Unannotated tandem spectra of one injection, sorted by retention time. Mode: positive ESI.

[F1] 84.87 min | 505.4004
| m/z | rel. int. |
|---|---|
| 122.9892 | 4 |
| 151.1351 | 4 |
| 165.1534 | 4 |
| 183.0075 | 4 |
| 235.1582 | 6 |
| 239.2707 | 4 |
| 260.2698 | 4 |
| 269.1644 | 4 |
| 270.3005 | 4 |
| 272.1682 | 4 |
| 281.0411 | 5 |
| 283.1312 | 7 |
| 305.3460 | 6 |
| 335.1479 | 4 |
| 359.1290 | 5 |
| 377.1961 | 11 |
| 381.1873 | 4 |
| 389.3802 | 7 |
| 403.2971 | 5 |
| 405.4018 | 6 |
| 417.2876 | 5 |
| 429.3995 | 4 |
| 431.4279 | 7 |
| 443.4312 | 4 |
| 444.3711 | 4 |
| 445.4044 | 21 |
| 447.2324 | 24 |
| 449.4012 | 5 |
| 459.2488 | 5 |
| 469.4185 | 4 |
| 470.3398 | 8 |
| 476.0414 | 5 |
| 487.3518 | 100 |
| 488.4248 | 27 |
| 489.4728 | 4 |
| 497.0690 | 5 |

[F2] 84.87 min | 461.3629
| m/z | rel. int. |
|---|---|
| 100.1123 | 11 |
| 107.1211 | 2 |
| 115.1568 | 2 |
| 130.1415 | 2 |
| 137.0582 | 3 |
| 144.9604 | 2 |
| 149.0235 | 100 |
| 160.9003 | 2 |
| 167.0333 | 3 |
| 172.9224 | 2 |
| 181.0844 | 3 |
| 255.1207 | 13 |
| 269.1368 | 4 |
| 292.8695 | 3 |
| 329.1559 | 5 |
| 378.0751 | 2 |
| 387.1708 | 14 |
| 389.2444 | 5 |
| 431.4678 | 3 |

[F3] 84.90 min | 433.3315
| m/z | rel. int. |
|---|---|
| 85.0979 | 30 |
| 99.0734 | 16 |
| 127.0779 | 56 |
| 141.0774 | 68 |
| 148.9593 | 18 |
| 167.0528 | 1 |
| 209.0239 | 4 |
| 210.9776 | 9 |
| 237.1968 | 1 |
| 239.0709 | 2 |
| 271.1330 | 2 |
| 275.0988 | 97 |
| 289.0806 | 100 |
| 293.1412 | 27 |
| 303.2024 | 1 |
| 307.1447 | 28 |
| 318.9924 | 8 |
| 320.9032 | 49 |
| 321.8377 | 4 |
| 322.9094 | 46 |
| 323.9643 | 1 |
| 333.2919 | 1 |
| 342.9490 | 2 |
| 345.2921 | 3 |
| 359.2743 | 1 |
| 373.2211 | 6 |
| 375.1890 | 2 |
| 387.3245 | 2 |
| 389.3410 | 2 |
| 391.3443 | 2 |
| 398.3207 | 2 |
| 414.3853 | 3 |
| 415.3834 | 20 |
| 416.3010 | 6 |
| 424.9195 | 3 |
| 433.3318 | 16 |

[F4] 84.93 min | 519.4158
| m/z | rel. int. |
|---|---|
| 122.9257 | 5 |
| 195.1620 | 4 |
| 251.1592 | 4 |
| 253.0745 | 6 |
| 255.1144 | 10 |
| 281.0872 | 8 |
| 283.2708 | 7 |
| 307.0407 | 5 |
| 313.1471 | 11 |
| 325.2008 | 4 |
| 327.1519 | 10 |
| 349.2061 | 4 |
| 371.2625 | 6 |
| 375.3114 | 4 |
| 387.3036 | 7 |
| 403.3463 | 8 |
| 415.4615 | 4 |
| 419.3755 | 6 |
| 420.3772 | 5 |
| 421.3054 | 5 |
| 431.4324 | 9 |
| 445.0601 | 17 |
| 457.4311 | 10 |
| 458.7079 | 4 |
| 459.3937 | 22 |
| 460.3412 | 8 |
| 461.2909 | 16 |
| 475.4115 | 5 |
| 477.2954 | 7 |
| 483.4219 | 13 |
| 484.2688 | 5 |
| 500.5269 | 11 |
| 501.4244 | 100 |
| 502.4347 | 26 |
| 503.1876 | 12 |
| 519.4191 | 75 |

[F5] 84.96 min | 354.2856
| m/z | rel. int. |
|---|---|
| 103.1076 | 100 |
| 175.0688 | 70 |
| 335.3423 | 1 |
| 336.3740 | 7 |
| 337.2394 | 31 |

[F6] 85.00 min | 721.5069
| m/z | rel. int. |
|---|---|
| 184.0489 | 17 |
| 385.2067 | 18 |
| 423.2391 | 12 |
| 443.3705 | 13 |
| 469.2936 | 16 |
| 485.3195 | 10 |
| 503.3469 | 10 |
| 505.4555 | 11 |
| 517.3077 | 19 |
| 531.3002 | 11 |
| 533.4498 | 17 |
| 535.4016 | 13 |
| 559.2564 | 12 |
| 567.4139 | 11 |
| 575.4290 | 20 |
| 589.5175 | 11 |
| 591.5184 | 16 |
| 595.4662 | 13 |
| 605.0080 | 19 |
| 619.4478 | 15 |
| 623.6519 | 19 |
| 633.4125 | 16 |
| 635.7218 | 12 |
| 645.5881 | 12 |
| 647.4695 | 22 |
| 658.8943 | 12 |
| 661.5042 | 100 |
| 663.6019 | 39 |
| 664.5520 | 16 |
| 677.3210 | 20 |
| 679.5431 | 23 |
| 685.6293 | 17 |
| 689.2996 | 14 |
| 703.0516 | 48 |
| 703.7217 | 95 |
| 704.6522 | 35 |

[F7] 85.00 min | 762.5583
| m/z | rel. int. |
|---|---|
| 100.1124 | 100 |
| 184.0735 | 40 |
| 185.0765 | 2 |
| 495.2672 | 7 |
| 551.3284 | 15 |
| 607.3920 | 11 |
| 663.4550 | 3 |

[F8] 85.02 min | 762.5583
| m/z | rel. int. |
|---|---|
| 183.9669 | 7 |
| 283.0931 | 2 |
| 433.2081 | 1 |
| 505.1745 | 2 |
| 506.3105 | 1 |
| 577.5979 | 2 |
| 607.4602 | 10 |
| 663.4847 | 100 |
| 664.6543 | 1 |
| 702.5701 | 3 |
| 704.5962 | 2 |
| 716.7992 | 1 |
| 726.8312 | 1 |
| 727.7070 | 1 |
| 743.7341 | 2 |
| 744.6927 | 8 |
| 745.6232 | 4 |

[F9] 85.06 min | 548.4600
| m/z | rel. int. |
|---|---|
| 179.1368 | 5 |
| 192.8680 | 5 |
| 255.1114 | 5 |
| 305.1675 | 14 |
| 306.1814 | 11 |
| 326.2210 | 5 |
| 417.7523 | 10 |
| 418.4014 | 17 |
| 429.4094 | 5 |
| 430.4492 | 5 |
| 436.3395 | 5 |
| 448.3487 | 22 |
| 449.3216 | 37 |
| 460.5236 | 10 |
| 461.3946 | 5 |
| 463.1786 | 5 |
| 473.3931 | 5 |
| 474.3222 | 9 |
| 475.4936 | 25 |
| 476.7988 | 4 |
| 488.3423 | 25 |
| 489.3347 | 9 |
| 490.3048 | 15 |
| 491.3730 | 11 |
| 493.0779 | 9 |
| 502.5737 | 6 |
| 503.5034 | 7 |
| 504.5089 | 8 |
| 505.9141 | 5 |
| 506.9062 | 5 |
| 512.6134 | 12 |
| 513.4745 | 8 |
| 516.5715 | 4 |
| 519.5294 | 5 |
| 530.5430 | 100 |
| 531.4294 | 57 |

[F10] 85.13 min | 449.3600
| m/z | rel. int. |
|---|---|
| 83.0666 | 3 |
| 86.0677 | 10 |
| 141.0313 | 69 |
| 142.1042 | 56 |
| 143.1573 | 15 |
| 148.9970 | 4 |
| 149.9793 | 4 |
| 151.0796 | 4 |
| 279.0356 | 4 |
| 289.0909 | 38 |
| 290.1387 | 88 |
| 291.0880 | 100 |
| 295.2050 | 4 |
| 305.1254 | 3 |
| 307.1802 | 10 |
| 308.1260 | 23 |
| 309.1556 | 31 |
| 319.3306 | 3 |
| 333.2789 | 5 |
| 335.1890 | 4 |
| 337.2129 | 3 |
| 345.2693 | 5 |
| 347.2853 | 3 |
| 349.2695 | 3 |
| 361.3011 | 7 |
| 375.2929 | 4 |
| 387.3357 | 5 |
| 389.3012 | 21 |
| 391.2244 | 11 |
| 403.4343 | 5 |
| 405.2652 | 4 |
| 413.3909 | 7 |
| 421.2744 | 7 |
| 431.3249 | 76 |
| 432.3492 | 8 |
| 433.1895 | 9 |

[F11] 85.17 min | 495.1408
| m/z | rel. int. |
|---|---|
| 259.0525 | 100 |
| 365.1472 | 1 |
| 383.1775 | 2 |
| 407.3779 | 1 |
| 421.3271 | 1 |
| 435.3177 | 5 |
| 437.3754 | 2 |
| 439.2057 | 27 |
| 449.3615 | 1 |
| 450.3152 | 1 |
| 459.3626 | 1 |
| 476.4348 | 5 |
| 477.4408 | 7 |
| 478.4819 | 2 |

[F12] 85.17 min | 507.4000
| m/z | rel. int. |
|---|---|
| 95.0860 | 96 |
| 97.1015 | 40 |
| 100.1119 | 49 |
| 109.1015 | 100 |
| 111.1171 | 54 |
| 117.8839 | 27 |
| 119.9322 | 32 |
| 122.9577 | 28 |
| 123.0418 | 64 |
| 123.0810 | 43 |
| 123.1174 | 83 |
| 125.1329 | 33 |
| 137.8224 | 32 |
| 149.1340 | 36 |
| 151.1486 | 75 |
| 155.1669 | 26 |
| 177.0860 | 39 |
| 243.0179 | 58 |
| 249.8323 | 31 |
| 271.0488 | 69 |
| 310.2571 | 29 |
| 346.8669 | 38 |
| 433.9852 | 30 |
| 447.2832 | 26 |
| 447.3161 | 39 |
| 448.9825 | 38 |
| 489.4699 | 89 |

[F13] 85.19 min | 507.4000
| m/z | rel. int. |
|---|---|
| 235.1513 | 3 |
| 263.1477 | 3 |
| 267.0179 | 3 |
| 271.0684 | 4 |
| 283.2241 | 3 |
| 351.3044 | 3 |
| 363.2196 | 2 |
| 377.2503 | 3 |
| 379.3973 | 3 |
| 389.4391 | 6 |
| 391.3019 | 4 |
| 393.2914 | 4 |
| 395.2685 | 3 |
| 405.2625 | 5 |
| 407.1400 | 7 |
| 419.2981 | 8 |
| 431.3748 | 3 |
| 433.2994 | 5 |
| 435.3760 | 3 |
| 443.2671 | 4 |
| 445.4012 | 3 |
| 446.2849 | 3 |
| 447.3142 | 24 |
| 448.3282 | 8 |
| 449.8165 | 44 |
| 461.4300 | 12 |
| 462.3531 | 56 |
| 463.3348 | 3 |
| 465.2860 | 3 |
| 471.4617 | 14 |
| 479.3814 | 3 |
| 488.4879 | 10 |
| 489.4268 | 100 |
| 490.3414 | 17 |
| 498.6870 | 3 |
| 507.3926 | 43 |

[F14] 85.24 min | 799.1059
| m/z | rel. int. |
|---|---|
| 184.0638 | 11 |
| 239.1136 | 8 |
| 353.2091 | 8 |
| 410.9895 | 10 |
| 429.1403 | 20 |
| 537.4524 | 12 |
| 547.4019 | 8 |
| 553.4898 | 12 |
| 571.2003 | 8 |
| 581.4442 | 8 |
| 587.3026 | 11 |
| 593.4125 | 12 |
| 595.4669 | 8 |
| 605.1417 | 13 |
| 625.0070 | 12 |
| 629.4797 | 9 |
| 655.6016 | 8 |
| 657.6885 | 14 |
| 669.5229 | 16 |
| 680.5526 | 9 |
| 685.5614 | 9 |
| 694.8915 | 8 |
| 710.7609 | 11 |
| 711.7765 | 17 |
| 714.4144 | 9 |
| 725.6840 | 17 |
| 738.7040 | 23 |
| 739.6230 | 73 |
| 740.7297 | 24 |
| 741.6588 | 9 |
| 753.5872 | 13 |
| 755.5505 | 11 |
| 763.7013 | 18 |
| 780.7527 | 77 |
| 781.7761 | 100 |
| 782.8135 | 12 |

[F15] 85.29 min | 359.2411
| m/z | rel. int. |
|---|---|
| 123.0282 | 14 |
| 137.0091 | 7 |
| 148.8658 | 6 |
| 177.0692 | 6 |
| 179.0350 | 6 |
| 187.2100 | 6 |
| 197.0492 | 5 |
| 203.0530 | 6 |
| 211.0795 | 15 |
| 213.1279 | 7 |
| 227.0634 | 6 |
| 228.9070 | 6 |
| 243.1411 | 6 |
| 245.2684 | 7 |
| 247.2086 | 8 |
| 253.1377 | 5 |
| 254.8699 | 17 |
| 263.1382 | 5 |
| 265.2165 | 8 |
| 271.1489 | 28 |
| 275.2061 | 9 |
| 285.1189 | 13 |
| 293.3117 | 6 |
| 295.1314 | 6 |
| 296.2707 | 5 |
| 299.0094 | 26 |
| 301.1789 | 16 |
| 302.2776 | 7 |
| 314.2876 | 7 |
| 315.1710 | 16 |
| 316.2026 | 12 |
| 317.2163 | 23 |
| 324.1120 | 5 |
| 331.1412 | 13 |
| 341.1734 | 100 |
| 342.1951 | 30 |

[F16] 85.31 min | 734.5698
| m/z | rel. int. |
|---|---|
| 183.9595 | 100 |
| 184.7926 | 4 |
| 283.1976 | 1 |
| 291.2934 | 1 |
| 446.5421 | 1 |
| 478.2046 | 2 |
| 498.1109 | 1 |
| 524.3392 | 1 |
| 540.4099 | 1 |
| 549.2825 | 1 |
| 551.3704 | 1 |
| 576.2978 | 1 |
| 588.3239 | 3 |
| 616.4283 | 2 |
| 617.4880 | 1 |
| 635.4786 | 1 |
| 645.6237 | 1 |
| 646.5181 | 2 |
| 649.3273 | 2 |
| 660.5267 | 2 |
| 673.5034 | 2 |
| 674.6150 | 7 |
| 676.3572 | 3 |
| 689.6699 | 2 |
| 690.7151 | 1 |
| 698.6451 | 3 |
| 700.3263 | 1 |
| 716.5444 | 17 |
| 717.5533 | 13 |

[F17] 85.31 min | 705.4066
| m/z | rel. int. |
|---|---|
| 123.0421 | 9 |
| 137.0577 | 4 |
| 140.1425 | 3 |
| 181.0842 | 5 |
| 184.0737 | 18 |
| 237.7452 | 4 |
| 239.1279 | 5 |
| 255.1201 | 4 |
| 259.0651 | 100 |
| 263.0581 | 3 |
| 286.9013 | 3 |
| 307.0735 | 4 |
| 318.8536 | 3 |
| 324.7417 | 3 |
| 327.1725 | 4 |
| 453.2220 | 10 |
| 469.3291 | 25 |
| 579.3619 | 12 |
| 647.3517 | 4 |

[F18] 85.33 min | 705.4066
| m/z | rel. int. |
|---|---|
| 184.0685 | 2 |
| 255.3024 | 2 |
| 259.0309 | 58 |
| 259.7632 | 2 |
| 295.2263 | 1 |
| 311.1879 | 1 |
| 405.3680 | 2 |
| 419.3511 | 2 |
| 443.2884 | 2 |
| 449.3898 | 2 |
| 459.4413 | 2 |
| 469.3605 | 100 |
| 473.4661 | 1 |
| 477.2127 | 3 |
| 501.3193 | 2 |
| 515.4333 | 2 |
| 517.2958 | 2 |
| 531.5133 | 2 |
| 543.4495 | 1 |
| 559.4218 | 2 |
| 573.3454 | 3 |
| 574.7695 | 2 |
| 579.4637 | 8 |
| 589.5524 | 2 |
| 617.6121 | 3 |
| 619.5396 | 2 |
| 631.4959 | 3 |
| 643.6907 | 1 |
| 645.5181 | 13 |
| 647.4655 | 4 |
| 659.6108 | 2 |
| 661.5520 | 2 |
| 662.7167 | 1 |
| 687.0722 | 6 |
| 687.7639 | 19 |
| 688.7134 | 3 |

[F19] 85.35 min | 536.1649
| m/z | rel. int. |
|---|---|
| 95.0860 | 1 |
| 100.1124 | 5 |
| 147.0659 | 5 |
| 149.0452 | 57 |
| 167.0557 | 13 |
| 221.0847 | 13 |
| 223.0639 | 10 |
| 225.0435 | 4 |
| 239.0957 | 4 |
| 281.0518 | 74 |
| 283.0304 | 1 |
| 297.0822 | 1 |
| 299.0625 | 100 |
| 302.9079 | 1 |
| 320.9202 | 2 |
| 322.9162 | 1 |
| 326.9662 | 6 |
| 341.0190 | 10 |
| 344.9771 | 24 |
| 355.0685 | 3 |
| 358.8439 | 2 |
| 359.0292 | 15 |
| 415.0374 | 47 |
| 417.8587 | 10 |
| 451.8586 | 1 |
| 476.8717 | 9 |
| 503.1063 | 2 |

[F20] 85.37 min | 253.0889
| m/z | rel. int. |
|---|---|
| 90.9162 | 1 |
| 95.0858 | 4 |
| 98.9845 | 1 |
| 100.1124 | 7 |
| 107.0858 | 2 |
| 108.9268 | 69 |
| 109.0650 | 1 |
| 109.1015 | 4 |
| 116.9683 | 8 |
| 121.1013 | 2 |
| 123.0808 | 3 |
| 123.1172 | 2 |
| 126.9374 | 13 |
| 132.9632 | 21 |
| 135.1168 | 1 |
| 137.0966 | 2 |
| 137.1336 | 2 |
| 149.1324 | 3 |
| 150.9738 | 6 |
| 151.1123 | 2 |
| 168.9843 | 100 |
| 177.1273 | 3 |
| 179.0682 | 5 |
| 193.0018 | 2 |
| 193.1246 | 2 |
| 193.1597 | 1 |
| 195.0362 | 6 |
| 195.1005 | 4 |
| 211.0311 | 18 |
| 211.1533 | 4 |
| 217.1595 | 4 |
| 235.1280 | 2 |
| 235.1463 | 2 |
| 235.1660 | 3 |
| 235.1843 | 2 |
| 235.2029 | 2 |

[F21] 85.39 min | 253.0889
| m/z | rel. int. |
|---|---|
| 111.1147 | 2 |
| 113.1503 | 2 |
| 123.0834 | 2 |
| 127.0604 | 2 |
| 135.1284 | 1 |
| 137.0965 | 3 |
| 139.0978 | 3 |
| 143.0359 | 1 |
| 149.0316 | 1 |
| 151.1241 | 3 |
| 155.1250 | 1 |
| 165.1720 | 2 |
| 169.0386 | 8 |
| 175.0414 | 1 |
| 177.1128 | 1 |
| 179.1039 | 4 |
| 192.9704 | 15 |
| 194.1153 | 2 |
| 195.0323 | 19 |
| 196.0064 | 1 |
| 197.0967 | 4 |
| 207.2123 | 5 |
| 209.1485 | 1 |
| 210.2182 | 3 |
| 210.9840 | 100 |
| 211.7612 | 2 |
| 217.2183 | 10 |
| 225.1811 | 3 |
| 235.1237 | 52 |
| 236.0522 | 2 |

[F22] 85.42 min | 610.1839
| m/z | rel. int. |
|---|---|
| 100.1123 | 3 |
| 147.0664 | 1 |
| 149.0452 | 16 |
| 167.0555 | 4 |
| 221.0847 | 26 |
| 225.0434 | 2 |
| 239.0952 | 13 |
| 255.2328 | 1 |
| 266.9998 | 4 |
| 268.9773 | 1 |
| 281.0518 | 17 |
| 283.2642 | 11 |
| 285.0102 | 31 |
| 299.0626 | 19 |
| 311.2939 | 1 |
| 326.9662 | 1 |
| 339.0375 | 1 |
| 341.0183 | 1 |
| 344.9766 | 5 |
| 355.0706 | 100 |
| 373.0834 | 2 |
| 400.9857 | 13 |
| 415.0376 | 9 |
| 418.9957 | 7 |
| 489.0593 | 2 |

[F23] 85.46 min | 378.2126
| m/z | rel. int. |
|---|---|
| 99.1260 | 12 |
| 109.0793 | 5 |
| 113.1107 | 10 |
| 123.0766 | 18 |
| 153.1681 | 5 |
| 169.1498 | 5 |
| 196.1702 | 8 |
| 218.2138 | 6 |
| 222.1867 | 6 |
| 225.2593 | 6 |
| 248.2936 | 9 |
| 262.0584 | 5 |
| 265.2553 | 5 |
| 279.2499 | 5 |
| 289.2520 | 9 |
| 290.3203 | 6 |
| 293.1698 | 8 |
| 300.3112 | 8 |
| 304.1444 | 6 |
| 305.2291 | 4 |
| 315.1252 | 5 |
| 316.3297 | 5 |
| 318.1913 | 20 |
| 319.2644 | 10 |
| 320.2041 | 8 |
| 321.2390 | 5 |
| 332.3283 | 5 |
| 333.2398 | 10 |
| 335.2196 | 8 |
| 336.3193 | 10 |
| 342.3766 | 6 |
| 343.2579 | 15 |
| 359.3445 | 15 |
| 360.3562 | 100 |
| 361.2414 | 62 |
| 362.0748 | 9 |

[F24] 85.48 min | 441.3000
| m/z | rel. int. |
|---|---|
| 122.9501 | 9 |
| 129.0076 | 7 |
| 181.1172 | 7 |
| 185.1318 | 9 |
| 195.1363 | 9 |
| 197.1565 | 6 |
| 221.0569 | 6 |
| 237.1461 | 9 |
| 251.0650 | 15 |
| 253.1483 | 13 |
| 255.1637 | 7 |
| 259.1677 | 14 |
| 267.0856 | 15 |
| 269.2309 | 27 |
| 281.3065 | 8 |
| 283.1894 | 26 |
| 287.2957 | 6 |
| 293.1877 | 10 |
| 295.1917 | 13 |
| 301.2557 | 7 |
| 309.2501 | 17 |
| 311.1930 | 17 |
| 315.2196 | 22 |
| 325.2052 | 7 |
| 329.2591 | 11 |
| 342.1902 | 6 |
| 353.2525 | 15 |
| 367.2530 | 16 |
| 381.3245 | 39 |
| 382.2507 | 11 |
| 383.3164 | 17 |
| 397.2097 | 7 |
| 405.2585 | 13 |
| 422.4796 | 10 |
| 423.3509 | 100 |
| 424.3286 | 37 |

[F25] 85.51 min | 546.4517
| m/z | rel. int. |
|---|---|
| 141.1721 | 1 |
| 149.1122 | 1 |
| 156.0950 | 1 |
| 169.0605 | 1 |
| 255.1786 | 1 |
| 289.0058 | 2 |
| 330.2939 | 1 |
| 339.3896 | 1 |
| 352.3077 | 1 |
| 400.2926 | 1 |
| 402.4142 | 1 |
| 446.1918 | 3 |
| 447.3085 | 100 |
| 448.1193 | 1 |
| 452.4903 | 1 |
| 458.4759 | 1 |
| 461.0646 | 3 |
| 483.0310 | 2 |
| 486.3800 | 3 |
| 487.4953 | 2 |
| 488.3687 | 3 |
| 489.1617 | 1 |
| 501.7553 | 1 |
| 510.3726 | 1 |
| 511.4217 | 6 |
| 527.5844 | 1 |
| 528.4108 | 15 |
| 529.4435 | 30 |
| 530.3924 | 1 |
| 537.7262 | 2 |

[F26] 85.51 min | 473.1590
| m/z | rel. int. |
|---|---|
| 100.1127 | 3 |
| 103.0756 | 14 |
| 116.9682 | 15 |
| 123.0417 | 6 |
| 137.0589 | 3 |
| 195.0362 | 100 |
| 195.0986 | 4 |
| 197.0813 | 3 |
| 209.0782 | 3 |
| 211.0942 | 3 |
| 217.0206 | 3 |
| 228.8214 | 2 |
| 237.0834 | 37 |
| 255.1203 | 6 |
| 267.1204 | 7 |
| 269.1355 | 2 |
| 281.1364 | 3 |
| 285.1317 | 3 |
| 288.9831 | 2 |
| 296.9427 | 7 |
| 325.1635 | 4 |
| 341.1592 | 3 |
| 361.1564 | 12 |
| 399.2016 | 2 |
| 417.2191 | 17 |

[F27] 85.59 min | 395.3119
| m/z | rel. int. |
|---|---|
| 95.0657 | 5 |
| 109.0699 | 10 |
| 123.0639 | 8 |
| 125.1336 | 4 |
| 135.0074 | 3 |
| 137.0576 | 7 |
| 151.0403 | 13 |
| 165.1296 | 5 |
| 179.2178 | 8 |
| 191.1369 | 3 |
| 193.1797 | 10 |
| 195.1654 | 3 |
| 207.1798 | 3 |
| 209.1000 | 4 |
| 221.2481 | 5 |
| 233.2738 | 3 |
| 235.2729 | 3 |
| 249.1583 | 4 |
| 251.1280 | 6 |
| 263.2247 | 4 |
| 277.2046 | 5 |
| 281.2335 | 7 |
| 293.3373 | 4 |
| 307.1995 | 10 |
| 321.1531 | 6 |
| 333.3264 | 4 |
| 335.2216 | 24 |
| 337.2894 | 10 |
| 349.2599 | 8 |
| 351.2775 | 4 |
| 352.3535 | 3 |
| 353.2616 | 4 |
| 359.3720 | 19 |
| 367.4178 | 5 |
| 377.2945 | 100 |
| 378.2863 | 8 |

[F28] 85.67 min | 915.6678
| m/z | rel. int. |
|---|---|
| 469.3263 | 100 |
| 470.2321 | 2 |
| 483.3883 | 1 |
| 497.4516 | 1 |
| 603.1255 | 1 |
| 669.6859 | 1 |
| 683.5588 | 1 |
| 720.8513 | 1 |
| 725.7352 | 2 |
| 743.6056 | 2 |
| 753.7375 | 1 |
| 759.7609 | 1 |
| 798.8705 | 1 |
| 811.7745 | 1 |
| 816.9904 | 1 |
| 830.5917 | 3 |
| 837.8201 | 1 |
| 841.2056 | 1 |
| 841.8247 | 1 |
| 851.8446 | 1 |
| 853.1484 | 1 |
| 855.7073 | 7 |
| 857.1875 | 5 |
| 869.8198 | 1 |
| 879.8147 | 3 |
| 897.1853 | 9 |
| 897.9446 | 12 |
| 898.8396 | 3 |

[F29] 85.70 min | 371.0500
| m/z | rel. int. |
|---|---|
| 100.0630 | 2 |
| 106.1170 | 4 |
| 111.0605 | 6 |
| 128.9087 | 25 |
| 146.9903 | 24 |
| 169.0021 | 3 |
| 177.1287 | 3 |
| 182.9462 | 3 |
| 194.9735 | 24 |
| 197.0625 | 4 |
| 209.0732 | 4 |
| 239.1008 | 3 |
| 239.9852 | 3 |
| 241.0785 | 20 |
| 253.0783 | 5 |
| 255.1434 | 6 |
| 259.1057 | 79 |
| 267.1840 | 3 |
| 268.1984 | 8 |
| 269.0039 | 3 |
| 283.1364 | 3 |
| 286.9304 | 3 |
| 294.9937 | 10 |
| 297.1593 | 5 |
| 307.3302 | 2 |
| 309.2200 | 7 |
| 310.3166 | 5 |
| 311.0830 | 15 |
| 312.1130 | 3 |
| 313.0611 | 8 |
| 325.2068 | 3 |
| 328.9410 | 100 |
| 352.3362 | 9 |
| 353.1725 | 39 |
| 354.3405 | 7 |
| 355.0509 | 55 |

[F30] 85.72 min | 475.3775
| m/z | rel. int. |
|---|---|
| 99.1109 | 6 |
| 113.0908 | 6 |
| 123.0320 | 4 |
| 141.0318 | 12 |
| 148.9897 | 4 |
| 155.1259 | 7 |
| 169.2176 | 11 |
| 195.1148 | 6 |
| 197.1077 | 5 |
| 237.1797 | 8 |
| 238.1740 | 5 |
| 239.0237 | 13 |
| 255.1964 | 6 |
| 259.1720 | 4 |
| 271.2847 | 6 |
| 289.1276 | 23 |
| 303.1772 | 13 |
| 307.2790 | 8 |
| 317.2626 | 6 |
| 321.2366 | 11 |
| 329.1929 | 6 |
| 335.3097 | 7 |
| 345.2903 | 5 |
| 363.2742 | 15 |
| 375.3473 | 4 |
| 387.3486 | 13 |
| 401.1914 | 5 |
| 415.2293 | 16 |
| 417.2197 | 14 |
| 418.4349 | 7 |
| 419.2695 | 100 |
| 432.5113 | 4 |
| 439.4454 | 8 |
| 457.3923 | 68 |
| 458.3863 | 18 |
| 467.3034 | 4 |

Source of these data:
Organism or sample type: Mus musculus
Mass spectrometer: LTQ Orbitrap Velos
Preparation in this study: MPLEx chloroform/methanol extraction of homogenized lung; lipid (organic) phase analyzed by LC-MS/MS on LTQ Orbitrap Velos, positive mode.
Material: lung
Time: 2 days
Method: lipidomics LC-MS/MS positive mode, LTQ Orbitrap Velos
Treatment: mock infection (PBS)
Data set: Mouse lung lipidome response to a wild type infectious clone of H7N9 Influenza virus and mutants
